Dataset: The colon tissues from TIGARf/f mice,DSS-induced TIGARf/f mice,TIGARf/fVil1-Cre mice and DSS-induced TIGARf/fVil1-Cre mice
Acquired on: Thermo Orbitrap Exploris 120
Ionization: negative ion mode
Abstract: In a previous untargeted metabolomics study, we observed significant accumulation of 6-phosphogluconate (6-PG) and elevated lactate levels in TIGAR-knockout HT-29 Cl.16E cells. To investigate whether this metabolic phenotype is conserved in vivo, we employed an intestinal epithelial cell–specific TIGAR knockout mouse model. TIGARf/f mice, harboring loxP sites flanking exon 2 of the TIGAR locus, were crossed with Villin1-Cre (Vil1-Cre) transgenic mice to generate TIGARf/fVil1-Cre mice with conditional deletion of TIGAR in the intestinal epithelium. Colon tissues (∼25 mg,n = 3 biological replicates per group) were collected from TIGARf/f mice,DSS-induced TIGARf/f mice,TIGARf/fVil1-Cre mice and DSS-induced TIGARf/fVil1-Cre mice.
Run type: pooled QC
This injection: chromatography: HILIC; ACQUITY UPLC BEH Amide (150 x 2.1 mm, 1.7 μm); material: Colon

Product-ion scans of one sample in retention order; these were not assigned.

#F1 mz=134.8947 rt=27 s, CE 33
20-100%: [66.010, 134.895]
5-20%: [65.998, 92.025, 93.021, 108.032]
0-5%: [65.015, 99.926, 108.040]

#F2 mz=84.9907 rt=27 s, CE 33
20-100%: [84.991]
5-20%: [57.993]

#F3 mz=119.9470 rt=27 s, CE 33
20-100%: [61.988, 93.021, 119.947]
5-20%: [66.010]

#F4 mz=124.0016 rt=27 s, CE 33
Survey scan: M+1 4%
20-100%: [59.014, 124.003]

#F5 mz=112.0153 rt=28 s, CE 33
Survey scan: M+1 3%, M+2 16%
20-100%: [68.996, 112.015]

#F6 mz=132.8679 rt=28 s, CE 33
20-100%: [132.868]
0-5%: [113.853]

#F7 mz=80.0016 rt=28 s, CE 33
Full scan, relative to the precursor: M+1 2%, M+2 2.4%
20-100%: [80.002]
0-5%: [72.383]

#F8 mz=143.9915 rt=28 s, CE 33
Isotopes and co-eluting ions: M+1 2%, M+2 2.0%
20-100%: [61.988]
0-5%: [143.992]

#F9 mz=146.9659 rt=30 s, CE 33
20-100%: [61.988]
5-20%: [146.966]

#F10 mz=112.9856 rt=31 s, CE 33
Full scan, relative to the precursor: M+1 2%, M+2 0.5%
20-100%: [68.996, 112.986]

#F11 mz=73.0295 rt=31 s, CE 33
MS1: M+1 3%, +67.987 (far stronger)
20-100%: [73.030]
0-5%: [51.901, 58.709, 59.077, 68.836]

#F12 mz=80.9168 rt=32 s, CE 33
20-100%: [80.917]
0-5%: [65.827]

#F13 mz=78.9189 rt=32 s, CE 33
20-100%: [78.919]
0-5%: [50.108, 57.945, 63.628]

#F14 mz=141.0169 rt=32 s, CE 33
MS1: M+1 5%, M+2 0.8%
20-100%: [59.014]
5-20%: [141.017]

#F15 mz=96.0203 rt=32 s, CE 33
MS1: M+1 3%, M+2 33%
20-100%: [96.020]
0-5%: [77.970]

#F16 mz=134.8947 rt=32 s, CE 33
20-100%: [66.010, 134.895]
5-20%: [65.999, 92.025, 93.021, 108.032]
0-5%: [65.014, 83.036, 99.926]

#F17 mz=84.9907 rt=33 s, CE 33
20-100%: [84.991]
5-20%: [57.994]
0-5%: [68.001]

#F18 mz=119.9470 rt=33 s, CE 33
20-100%: [61.988, 93.021]
5-20%: [66.010, 119.947]
0-5%: [77.969]

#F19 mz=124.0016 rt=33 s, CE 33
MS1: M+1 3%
20-100%: [59.014, 124.003]

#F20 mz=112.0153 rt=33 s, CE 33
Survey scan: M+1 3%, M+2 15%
20-100%: [68.996, 112.015]
0-5%: [51.401, 51.870, 62.097, 66.836, 68.586]

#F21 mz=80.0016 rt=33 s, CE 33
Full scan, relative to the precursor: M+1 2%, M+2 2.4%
20-100%: [80.002]
0-5%: [62.644]

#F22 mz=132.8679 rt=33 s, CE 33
20-100%: [132.868]
0-5%: [66.010, 76.970]

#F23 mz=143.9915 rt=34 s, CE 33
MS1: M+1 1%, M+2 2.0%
20-100%: [61.988]
0-5%: [143.992]

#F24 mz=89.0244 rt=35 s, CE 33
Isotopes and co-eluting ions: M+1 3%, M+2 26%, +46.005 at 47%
20-100%: [89.024]
5-20%: [81.166, 86.190]

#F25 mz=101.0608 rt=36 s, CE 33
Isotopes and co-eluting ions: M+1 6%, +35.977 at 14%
20-100%: [101.061]
5-20%: [74.004]

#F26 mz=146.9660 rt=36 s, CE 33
20-100%: [61.988]
5-20%: [146.966]

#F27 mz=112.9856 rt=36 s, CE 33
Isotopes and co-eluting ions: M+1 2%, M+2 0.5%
20-100%: [68.996, 112.986]

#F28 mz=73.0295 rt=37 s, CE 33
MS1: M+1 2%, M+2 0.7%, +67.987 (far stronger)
20-100%: [73.030]
0-5%: [53.904]

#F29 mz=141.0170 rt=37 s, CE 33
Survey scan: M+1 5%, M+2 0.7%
20-100%: [59.014]
5-20%: [141.017]

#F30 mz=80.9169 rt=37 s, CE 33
20-100%: [80.917]
0-5%: [57.156, 60.345, 73.605]

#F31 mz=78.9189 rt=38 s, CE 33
20-100%: [78.919]
0-5%: [72.352]

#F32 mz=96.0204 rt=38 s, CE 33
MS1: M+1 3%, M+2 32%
20-100%: [96.020]
0-5%: [77.969]

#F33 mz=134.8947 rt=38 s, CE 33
20-100%: [66.010, 134.895]
5-20%: [65.999, 92.025, 93.021, 108.032]
0-5%: [65.015, 108.009, 112.110]

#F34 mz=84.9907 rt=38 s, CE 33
20-100%: [57.993, 84.991]
0-5%: [54.066, 79.047]

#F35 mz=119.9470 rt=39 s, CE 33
20-100%: [61.988, 93.021, 119.947]
5-20%: [66.010]

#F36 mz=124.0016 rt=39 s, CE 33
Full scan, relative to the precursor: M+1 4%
20-100%: [59.014, 124.003]
5-20%: [51.958, 79.957]

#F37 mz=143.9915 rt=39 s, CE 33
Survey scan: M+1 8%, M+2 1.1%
20-100%: [61.988]
0-5%: [143.991]

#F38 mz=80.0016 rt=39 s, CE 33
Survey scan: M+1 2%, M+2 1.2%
20-100%: [80.002]
0-5%: [61.816, 64.784]

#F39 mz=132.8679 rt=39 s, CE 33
20-100%: [132.868]
0-5%: [75.009]

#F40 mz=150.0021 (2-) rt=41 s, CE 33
20-100%: [65.999, 150.002, 202.079, 203.086, 206.010]
5-20%: [102.010, 114.010]
0-5%: [73.982, 75.326, 87.823, 141.962, 190.016, 201.070, 202.103, 207.014]

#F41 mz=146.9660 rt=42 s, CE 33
20-100%: [61.988]
5-20%: [146.966]

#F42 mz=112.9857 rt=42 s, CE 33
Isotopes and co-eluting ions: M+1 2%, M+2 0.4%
20-100%: [68.996, 112.986]

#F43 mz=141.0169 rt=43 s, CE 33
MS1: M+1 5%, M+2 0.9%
20-100%: [59.014]
5-20%: [141.017]

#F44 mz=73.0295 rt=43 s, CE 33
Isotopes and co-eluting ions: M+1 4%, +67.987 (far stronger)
20-100%: [73.030]
0-5%: [51.546, 60.378]

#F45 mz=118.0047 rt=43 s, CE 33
20-100%: [90.010, 100.926, 118.005]
5-20%: [101.924]
0-5%: [65.999, 66.010, 76.970]

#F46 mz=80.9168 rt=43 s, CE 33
20-100%: [80.917]
0-5%: [64.897]

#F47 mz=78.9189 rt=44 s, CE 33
20-100%: [78.919]
0-5%: [63.963, 69.756]

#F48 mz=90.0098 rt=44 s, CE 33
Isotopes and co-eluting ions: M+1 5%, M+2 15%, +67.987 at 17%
20-100%: [90.010]
0-5%: [55.712, 82.692]

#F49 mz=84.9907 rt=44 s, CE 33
20-100%: [84.991]
5-20%: [57.994]

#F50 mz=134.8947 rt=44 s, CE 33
20-100%: [66.010, 134.895]
5-20%: [92.025, 93.021, 108.032]
0-5%: [65.999, 92.034, 99.926, 108.040]

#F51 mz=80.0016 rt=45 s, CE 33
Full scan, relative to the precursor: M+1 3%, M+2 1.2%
20-100%: [80.002]
0-5%: [57.345, 59.718]
